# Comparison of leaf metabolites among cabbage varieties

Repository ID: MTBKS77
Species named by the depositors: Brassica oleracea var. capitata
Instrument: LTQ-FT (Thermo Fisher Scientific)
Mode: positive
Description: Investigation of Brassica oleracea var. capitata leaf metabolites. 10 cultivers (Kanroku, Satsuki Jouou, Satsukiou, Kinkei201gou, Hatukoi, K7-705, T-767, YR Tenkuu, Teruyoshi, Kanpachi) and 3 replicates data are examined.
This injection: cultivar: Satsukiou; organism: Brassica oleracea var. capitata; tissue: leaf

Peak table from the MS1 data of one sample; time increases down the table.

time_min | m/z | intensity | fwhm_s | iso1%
30.57 | 695.464 | 9.9e3 | 27 | -
30.60 | 610.273 | 2.0e4 | 16 | -
30.60 | 726.377 | 8.6e3 | 21 | -
30.68 | 469.347 | 1.2e4 | 31 | -
30.68 | 239.212 | 7.1e3 | 11 | -
30.71 | 382.029 | 2.5e4 | 57 | -
30.71 | 224.185 | 1.7e4 | 16 | -
30.71 | 545.943 | 9.4e3 | 11 | -
30.77 | 315.093 | 1.3e4 | 14 | -
30.77 | 686.483 | 9.3e3 | 29 | -
30.77 | 377.046 | 8.4e3 | 20 | -
30.81 | 546.278 | 8.4e3 | 20 | -
30.81 | 726.343 | 7.9e3 | 14 | -
30.92 | 1104.705 | 1.1e4 | 44 | -
30.92 | 379.044 | 9.3e3 | 20 | -
30.95 | 376.042 | 4.8e4 | 236 | -
30.95 | 381.035 | 3.7e4 | 73 | 20
30.95 | 541.281 | 2.7e4 | 65 | -
30.95 | 378.049 | 7.9e3 | 22 | -
30.98 | 244.190 | 2.0e4 | 6 | -
30.98 | 1126.687 | 1.3e4 | 6 | -
30.98 | 611.277 | 7.7e3 | 13 | -
31.01 | 810.899 | 4.5e4 | 185 | -
31.01 | 249.206 | 1.6e4 | 18 | -
31.01 | 540.938 | 8.4e3 | 23 | -
31.04 | 224.185 | 1.8e4 | 19 | -
31.04 | 199.029 | 1.2e4 | 60 | -
31.09 | 142.097 | 1.1e4 | 45 | -
31.15 | 309.997 | 1.5e4 | 38 | -
31.19 | 1495.800 | 1.8e4 | 107 | -
31.19 | 380.037 | 1.5e4 | 16 | -
31.19 | 812.420 | 1.4e4 | 81 | -
31.22 | 223.472 | 7.1e3 | 14 | -
31.28 | 834.406 | 1.1e4 | 31 | -
31.28 | 728.365 | 8.8e3 | 12 | -
31.33 | 612.288 | 1.1e4 | 48 | -
31.36 | 546.277 | 9.9e3 | 16 | -
31.39 | 308.000 | 1.9e4 | 31 | -
31.43 | 381.035 | 3.7e4 | 11 | -
31.43 | 142.097 | 1.3e4 | 29 | -
31.43 | 711.496 | 1.0e4 | 10 | -
31.46 | 1146.751 | 1.2e4 | 41 | -
31.46 | 702.507 | 1.2e4 | 36 | -
31.49 | 241.074 | 1.3e4 | 34 | -
31.49 | 1101.764 | 6.8e3 | 42 | -
31.52 | 224.185 | 2.0e4 | 21 | -
31.55 | 198.185 | 1.4e4 | 19 | -
31.55 | 1141.657 | 9.0e3 | 21 | -
31.59 | 308.000 | 1.9e4 | 27 | -
31.62 | 382.029 | 2.6e4 | 40 | -
31.62 | 309.997 | 1.5e4 | 13 | -
31.62 | 249.206 | 1.3e4 | 28 | -
31.62 | 1123.608 | 1.1e4 | 12 | -
31.68 | 540.928 | 8.1e3 | 77 | -
31.68 | 1120.652 | 7.8e3 | 23 | -
31.71 | 1034.509 | 4.5e4 | 15 | 61
31.71 | 379.044 | 9.9e3 | 35 | -
31.75 | 380.038 | 1.8e4 | 40 | -
31.75 | 610.296 | 1.4e4 | 50 | -
31.75 | 540.604 | 1.3e4 | 30 | 101
31.75 | 376.020 | 6.5e3 | 60 | -
31.78 | 540.622 | 6.9e3 | 15 | -
31.81 | 309.997 | 1.5e4 | 13 | -
31.81 | 724.490 | 7.2e3 | 11 | -
31.84 | 381.035 | 3.4e4 | 23 | -
31.84 | 223.475 | 1.0e4 | 32 | -
31.87 | 711.495 | 1.1e4 | 36 | -
31.87 | 1123.718 | 1.0e4 | 29 | -
31.87 | 611.263 | 8.0e3 | 143 | -
31.90 | 728.366 | 7.9e3 | 17 | -
31.93 | 608.267 | 1.5e4 | 25 | -
31.96 | 311.995 | 7.1e3 | 9 | -
32.00 | 811.919 | 3.7e4 | 317 | -
32.00 | 812.419 | 1.3e4 | 21 | -
32.00 | 469.348 | 1.0e4 | 17 | -
32.03 | 470.356 | 3.1e4 | 19 | -
32.09 | 541.281 | 2.9e4 | 42 | -
32.09 | 495.114 | 2.0e4 | 52 | -
32.09 | 142.097 | 1.1e4 | 36 | -
32.12 | 382.029 | 2.5e4 | 19 | -
32.16 | 224.185 | 1.6e4 | 13 | -
32.19 | 1004.500 | 3.2e4 | 17 | -
32.22 | 381.035 | 3.3e4 | 21 | -
32.22 | 249.206 | 1.4e4 | 8 | -
32.25 | 811.903 | 1.5e4 | 13 | -
32.25 | 726.377 | 8.9e3 | 15 | -
32.31 | 610.274 | 1.9e4 | 27 | -
32.35 | 381.035 | 2.9e4 | 21 | -
32.35 | 224.185 | 1.3e4 | 15 | -
32.35 | 610.305 | 9.1e3 | 91 | -
32.35 | 727.330 | 7.0e3 | 25 | -
32.38 | 612.289 | 1.1e4 | 51 | -
32.38 | 811.876 | 1.0e4 | 82 | -
32.38 | 811.438 | 9.6e3 | 21 | -
32.38 | 198.185 | 9.3e3 | 11 | -
32.41 | 724.490 | 8.5e3 | 21 | -
32.44 | 380.038 | 2.1e4 | 23 | -
32.44 | 469.347 | 1.0e4 | 21 | -
32.47 | 495.114 | 2.0e4 | 55 | -
32.47 | 1101.736 | 1.2e4 | 61 | -
